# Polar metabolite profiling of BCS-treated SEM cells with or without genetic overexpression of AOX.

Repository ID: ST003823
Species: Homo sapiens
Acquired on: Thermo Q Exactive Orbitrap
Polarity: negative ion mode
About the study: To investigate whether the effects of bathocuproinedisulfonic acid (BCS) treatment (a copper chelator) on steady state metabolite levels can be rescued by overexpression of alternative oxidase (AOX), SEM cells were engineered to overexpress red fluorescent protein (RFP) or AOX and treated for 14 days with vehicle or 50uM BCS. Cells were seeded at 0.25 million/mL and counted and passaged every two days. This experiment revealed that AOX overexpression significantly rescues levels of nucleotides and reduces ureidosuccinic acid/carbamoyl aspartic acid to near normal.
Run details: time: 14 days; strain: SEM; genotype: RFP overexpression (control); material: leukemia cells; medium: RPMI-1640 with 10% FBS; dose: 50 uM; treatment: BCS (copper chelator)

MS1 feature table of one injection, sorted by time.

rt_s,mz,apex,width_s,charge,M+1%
516,155.035,7.7e4,17,-,-
516,153.092,5.8e4,29,-,-
518,308.099,7.7e5,15,-,-
518,115.040,3.2e5,36,-,-
518,143.035,1.8e5,24,-,-
518,151.004,1.2e5,14,-,-
518,261.149,1.2e5,33,-,-
518,98.025,1.2e5,35,-,-
518,215.056,1.1e5,17,-,-
518,155.071,8.2e4,29,-,-
518,113.991,6.5e4,6,-,-
519,118.051,7.2e5,11,-,-
519,130.051,5.0e5,6,-,-
519,123.061,4.4e5,11,-,-
519,165.019,4.1e5,96,-,-
519,76.970,3.1e5,36,-,-
519,157.087,2.4e5,33,-,-
519,145.051,2.1e5,101,-,-
519,125.024,1.1e5,27,-,-
519,197.994,1.0e5,27,-,-
519,233.067,1.0e5,10,-,-
519,144.030,9.3e4,33,-,-
519,162.041,8.4e4,29,-,-
519,166.999,6.3e4,8,-,-
519,149.034,6.0e4,15,-,-
521,563.949,2.8e5,15,1,21
521,395.064,1.8e5,12,-,-
521,348.075,1.1e5,8,-,-
521,413.075,9.1e4,12,-,-
521,361.039,8.0e4,15,-,-
521,423.039,7.3e4,22,-,-
521,346.993,6.8e4,13,-,-
521,336.062,6.6e4,12,-,-
521,357.068,9.4e5,12,1,10
521,337.058,3.2e5,12,-,-
521,366.057,3.2e5,13,-,-
521,93.034,1.9e5,33,-,-
521,368.088,1.7e5,8,-,-
521,201.113,1.5e5,32,-,-
521,384.067,1.4e5,15,1,26
521,422.004,1.3e5,36,-,-
521,375.078,1.1e5,12,-,-
521,173.045,1.0e5,21,-,-
521,149.009,1.0e5,29,-,-
521,211.001,9.6e4,9,-,-
521,379.049,8.1e4,10,-,-
521,405.028,8.0e4,25,-,-
521,402.014,7.2e4,9,-,-
521,387.078,7.2e4,10,-,-
521,221.082,6.4e4,12,-,-
521,152.980,6.3e4,12,-,-
522,369.085,5.9e5,8,1,12
522,380.065,2.3e5,14,-,-
522,371.019,2.3e5,15,-,-
522,269.014,1.5e5,12,-,-
522,397.081,6.1e4,15,-,-
522,383.064,1.1e6,12,-,-
522,382.080,3.8e5,13,1,12
522,309.063,1.6e5,12,1,5
522,381.084,1.1e5,12,-,-
522,235.170,1.1e5,31,-,-
522,163.062,1.1e5,32,-,-
522,108.004,1.0e5,33,-,-
522,131.071,8.6e4,35,-,-
522,74.025,7.9e4,26,-,-
522,353.071,7.8e4,9,-,-
522,152.035,7.7e4,24,-,-
522,446.003,7.4e4,8,-,-
522,187.022,7.3e4,10,-,-
522,422.039,6.0e4,7,-,-
524,112.988,1.1e6,12,-,-
524,143.108,9.1e5,51,-,-
524,115.076,8.0e5,38,-,-
524,170.008,2.8e5,13,-,-
524,151.040,2.7e5,36,-,-
524,239.060,2.5e5,34,-,-
524,137.007,1.6e5,10,-,-
524,150.002,1.4e5,30,-,-
524,158.127,1.3e5,30,-,-
524,317.049,1.1e5,13,-,-
524,165.002,9.6e4,9,-,-
524,512.991,8.7e4,7,-,-
524,127.040,8.6e4,24,-,-
524,449.022,8.5e4,8,-,-
524,399.043,7.7e4,10,-,-
524,168.984,6.8e4,9,-,-
524,198.061,6.0e4,10,-,-
525,255.992,1.2e6,9,-,-
525,212.002,6.6e5,13,-,-
525,430.009,4.4e5,9,1,15
525,138.015,3.7e5,10,-,-
525,154.062,3.7e5,16,-,-
525,203.020,2.8e5,10,-,-
525,106.996,2.2e5,35,-,-
525,364.069,2.0e5,15,-,-
525,121.012,1.3e5,10,-,-
525,277.974,9.7e4,9,-,-
525,135.032,9.6e4,12,-,-
525,221.030,9.3e4,23,-,-
525,146.025,9.2e4,33,-,-
525,281.015,9.1e4,12,-,-
525,486.976,7.1e4,7,-,-
527,448.019,4.2e5,9,-,-
527,163.073,7.2e5,15,-,-
527,364.056,7.1e5,13,-,-
527,401.057,6.2e5,27,1,15
527,381.031,3.4e5,35,-,-
527,233.030,2.4e5,30,-,-
527,321.046,2.1e5,23,-,-
527,265.056,1.7e5,15,1,6
527,159.066,1.6e5,33,-,-
527,419.068,1.5e5,23,-,-
527,197.996,1.5e5,27,-,-
527,199.991,1.3e5,32,-,-
527,130.998,1.3e5,23,-,-
527,198.986,1.3e5,30,-,-
527,173.082,1.2e5,32,-,-
527,256.995,1.2e5,10,-,-
527,185.112,1.2e5,30,-,-
527,281.248,1.1e5,16,-,-
527,131.054,1.1e5,10,-,-
527,219.015,8.4e4,27,-,-
527,93.019,8.3e4,30,-,-
527,395.047,7.9e4,6,-,-
527,172.958,7.6e4,6,-,-
527,294.179,7.4e4,38,-,-
527,191.027,6.8e4,7,-,-
527,190.007,6.6e4,15,-,-
527,303.036,6.3e4,10,-,-
527,363.073,6.0e4,12,-,-
528,353.054,2.4e5,12,1,14
528,435.078,2.0e5,12,1,21
528,121.029,8.1e5,15,-,-
528,347.026,5.3e5,24,-,-
528,197.977,1.1e5,26,-,-
528,144.111,9.5e4,32,-,-
528,127.076,9.4e4,30,-,-
528,114.056,8.8e4,30,-,-
528,129.030,8.8e4,32,-,-
528,173.045,8.7e4,7,-,-
528,191.038,8.2e4,13,-,-
528,269.212,7.7e4,10,-,-
528,333.077,6.2e4,6,-,-
528,299.044,6.1e4,33,-,-
528,116.080,6.0e4,12,-,-
530,448.122,9.7e4,6,-,-
530,88.040,7.7e5,9,-,-
530,171.006,7.2e5,9,-,-
530,220.179,3.6e5,33,-,-
530,440.152,1.9e5,9,1,10
530,264.160,1.8e5,31,-,-
530,254.015,1.3e5,23,-,-
530,242.080,9.7e4,7,-,-
530,458.902,9.0e4,24,-,-
530,141.092,8.6e4,29,-,-
530,348.029,8.0e4,24,-,-
530,163.113,6.4e4,21,-,-
531,439.148,8.9e5,8,-,-
531,80.965,6.2e5,35,-,-
531,199.170,5.0e5,36,-,-
531,318.096,4.4e5,7,1,11
531,92.047,2.8e5,9,-,-
531,341.073,2.3e5,6,-,-
531,95.980,1.9e5,33,-,-
531,256.095,1.8e5,9,-,-
531,185.118,1.3e5,33,-,-
531,113.061,9.8e4,30,-,-
531,122.033,7.7e4,29,-,-
531,335.079,7.4e4,13,-,-
531,363.056,6.4e4,4,-,-
531,292.072,6.1e4,9,-,-
531,397.062,5.9e4,9,-,-
532,349.059,8.7e5,4,1,11
533,119.035,9.5e5,12,-,-
533,391.032,9.0e5,15,-,-
533,348.062,2.7e5,6,-,-
533,381.981,2.3e5,13,1,31
533,305.051,1.9e5,6,-,-
533,339.057,1.7e5,6,-,-
533,432.024,1.5e5,6,1,32
533,278.998,1.4e5,4,-,-
533,286.919,1.4e5,7,-,-
533,383.986,1.0e5,10,-,-
533,331.555,8.6e4,9,-,-
533,425.086,8.1e4,9,-,-
533,347.043,8.1e4,4,-,-
533,389.053,7.9e4,6,-,-
533,461.074,7.6e4,7,-,-
533,506.095,7.6e4,6,-,-
533,327.033,7.5e4,4,-,-
533,249.170,7.3e4,34,-,-
533,409.008,7.2e4,7,-,-
533,238.979,6.3e4,4,-,-
533,280.983,6.2e4,4,-,-
534,365.036,1.1e6,12,1,11
534,392.052,4.2e5,6,-,-
534,245.030,3.0e5,13,-,-
534,665.122,1.9e5,10,1,36
534,361.022,1.6e5,6,-,-
534,389.033,1.1e5,6,-,-
534,356.030,5.9e4,9,-,-
534,102.020,5.5e5,32,-,-
534,432.128,5.0e5,7,1,21
534,87.045,3.5e5,35,-,-
534,223.028,3.0e5,35,-,-
534,390.036,2.9e5,13,-,-
534,227.202,2.8e5,35,-,-
534,394.051,2.6e5,6,-,-
534,357.027,2.5e5,9,-,-
534,615.183,2.2e5,4,1,19
534,249.150,1.5e5,34,-,-
534,250.144,1.3e5,27,-,-
534,241.144,1.2e5,4,-,-
534,372.031,1.2e5,4,-,-
534,241.217,1.2e5,35,-,-
534,464.991,1.2e5,4,-,-
534,436.024,1.1e5,7,-,-
534,381.111,1.0e5,10,-,-
534,295.885,9.4e4,6,-,-
534,478.068,9.1e4,4,-,-
534,460.900,8.9e4,9,-,-
534,291.160,8.4e4,19,-,-
534,321.014,7.9e4,6,-,-
536,374.042,1.3e6,47,-,-
536,353.993,9.6e5,9,1,20
536,664.119,8.0e5,10,-,-
536,437.020,3.5e5,17,-,-
536,369.003,2.5e5,6,-,-
536,263.001,2.3e5,4,-,-
536,330.047,2.0e5,4,-,-
536,297.153,1.7e5,4,-,-
537,454.157,8.1e4,12,-,-
537,129.092,4.3e5,38,-,-
537,343.042,4.2e5,6,-,-
537,608.160,3.6e5,7,1,11
537,559.022,2.8e5,4,-,-
539,126.003,5.0e5,7,-,-
539,456.087,5.0e5,7,-,-
540,499.049,1.2e5,9,-,-
540,521.036,5.9e4,9,-,-
540,271.004,1.0e6,6,1,2
540,407.012,4.7e5,16,-,-
540,249.022,3.5e5,7,-,-
540,339.200,3.1e5,4,-,-
541,498.041,5.8e4,15,-,-
542,182.009,1.2e6,15,-,-
542,322.021,7.2e5,14,1,6
543,351.012,2.8e5,26,-,-
543,394.017,1.0e5,26,-,-
543,358.996,9.3e4,15,-,-
543,501.216,7.7e4,34,-,-
543,452.981,6.1e4,29,-,-
543,73.029,1.2e6,15,-,-
543,157.014,1.0e6,10,-,-
543,535.074,5.4e5,7,-,-
544,351.022,2.1e5,24,-,-
544,359.007,6.8e4,7,-,-
545,393.013,1.0e6,22,-,-
545,234.991,7.3e5,7,-,-
545,533.059,5.5e5,4,-,-
545,489.068,5.1e5,4,-,-
545,347.025,3.8e5,4,-,-
546,351.103,2.5e5,26,-,-
546,386.113,7.3e4,32,-,-
546,471.069,6.5e4,10,-,-
546,174.733,1.1e6,21,-,-
546,361.047,1.0e6,27,-,-
546,522.087,7.8e5,12,-,-
546,121.029,7.5e5,7,-,-
546,487.199,3.6e5,4,-,-
547,392.064,7.8e4,15,-,-
547,419.010,7.7e4,35,-,-
547,377.005,6.8e4,29,-,-
547,534.077,5.8e4,22,-,-
548,83.014,1.2e6,15,-,-
548,175.315,1.1e6,24,-,-
548,354.065,6.2e5,4,-,-
549,549.058,6.9e5,24,-,-
549,523.091,1.2e5,12,-,-
549,544.068,7.1e4,16,-,-
549,117.008,1.1e6,6,-,-
549,88.012,8.3e5,12,-,-
549,346.057,7.2e5,13,1,7
549,565.037,4.0e5,24,-,-
550,570.999,6.4e5,4,1,26
550,351.093,2.1e5,12,-,-
550,426.937,1.5e5,6,-,-
550,351.116,1.1e5,21,-,-
550,260.992,9.6e4,7,-,-
550,389.013,6.7e5,31,-,-
552,350.986,6.2e4,16,-,-
553,390.015,1.0e5,29,-,-
553,838.140,1.2e6,12,-,-
553,332.076,5.9e5,46,-,-
553,540.053,4.3e5,4,-,-
553,322.981,3.3e5,4,-,-
555,570.998,1.0e6,4,-,-
555,364.991,6.9e5,12,-,-
555,350.049,3.4e5,4,-,-
556,662.103,1.7e5,12,1,26
556,390.080,5.9e4,9,-,-
556,72.993,4.0e5,7,-,-
556,249.150,3.8e5,4,-,-
556,376.005,2.6e5,28,-,-
558,175.966,6.7e5,6,-,-
558,154.999,4.1e5,6,-,-
558,345.058,3.1e5,4,-,-
558,325.184,2.5e5,4,-,-
559,563.987,7.2e4,12,-,-
559,334.076,8.1e5,46,-,-
559,131.046,5.9e5,12,-,-
559,571.053,3.3e5,19,-,-
559,534.078,2.7e5,3,-,-
561,86.001,1.1e6,6,-,-
561,550.059,4.2e5,6,-,-
561,551.068,2.9e5,7,-,-
561,333.068,2.7e5,4,-,-
561,286.919,2.3e5,4,-,-
562,260.992,8.4e4,14,-,-
562,358.996,8.0e4,13,-,-
562,541.024,6.6e4,6,-,-
562,272.089,4.9e5,47,-,-
562,88.012,4.7e5,4,-,-
562,539.026,1.6e5,6,-,-
563,397.964,2.0e5,10,-,-
563,572.002,1.2e5,11,-,-
563,308.980,7.6e4,15,-,-
563,542.063,6.2e4,37,-,-
564,145.051,3.3e5,132,-,-
564,233.030,1.8e5,6,-,-
564,381.026,1.7e5,4,-,-
564,529.085,1.7e5,21,-,-
564,327.049,1.3e5,6,-,-
565,573.032,7.5e5,9,-,-
565,575.034,6.1e4,10,-,-
565,229.976,1.2e6,7,1,11
565,277.056,5.3e5,22,-,-
565,201.021,4.7e5,9,-,-
565,197.006,3.5e5,7,-,-
565,175.007,3.2e5,6,-,-
565,143.071,3.0e5,167,-,-
565,339.959,2.6e5,12,-,-
565,543.060,2.2e5,34,-,-
565,557.058,2.1e5,4,-,-
565,171.066,2.1e5,493,-,-
565,298.047,1.6e5,4,-,-
565,243.062,1.3e5,6,-,-
565,269.248,1.1e5,7,-,-
565,299.044,1.0e5,16,-,-
565,337.012,1.0e5,4,-,-
565,372.066,8.9e4,4,-,-
565,536.077,8.9e4,15,-,-
565,287.041,8.1e4,4,-,-
567,182.009,9.8e5,12,-,-
567,309.019,8.7e5,7,-,-
567,396.998,5.8e5,9,-,-
567,188.056,4.7e5,9,-,-
567,226.018,4.7e5,9,-,-
567,170.009,4.5e5,15,-,-
567,390.036,3.9e5,18,-,-
567,369.057,3.4e5,20,1,23
567,254.991,3.1e5,6,-,-
567,682.132,3.0e5,8,-,-
567,208.986,2.6e5,18,-,-
567,574.034,2.4e5,8,-,-
567,361.022,2.4e5,6,1,35
567,389.034,2.3e5,9,-,-
567,169.016,2.0e5,9,-,-
567,150.002,1.8e5,170,-,-
567,362.993,1.5e5,5,-,-
567,461.075,1.3e5,10,-,-
567,234.158,1.0e5,4,-,-
567,353.009,9.9e4,7,-,-
567,407.064,8.5e4,8,-,-
567,291.008,6.8e4,4,-,-
567,265.057,6.7e4,4,-,-
567,489.069,6.2e4,15,-,-
567,265.083,6.0e4,4,-,-
568,278.998,2.7e5,10,-,-
568,426.937,1.5e5,11,-,-
568,258.985,1.3e5,5,-,-
568,365.994,8.4e4,13,-,-
568,595.010,7.5e4,10,-,-
568,121.029,8.7e5,61,-,-
568,80.965,6.7e5,202,-,-
568,392.052,5.4e5,15,-,-
568,386.066,5.2e5,16,1,23
568,119.035,4.2e5,51,-,-
568,155.000,3.2e5,7,-,-
568,394.052,2.3e5,17,1,33
568,139.023,2.2e5,42,-,-
568,167.005,2.1e5,33,-,-
568,157.051,1.7e5,144,-,-
568,259.986,1.7e5,10,-,-
568,398.002,1.4e5,7,-,-
568,137.024,1.3e5,97,-,-
568,102.020,1.3e5,21,-,-
568,237.124,1.3e5,42,-,-
568,310.022,1.3e5,6,-,-
568,96.977,1.3e5,6,-,-
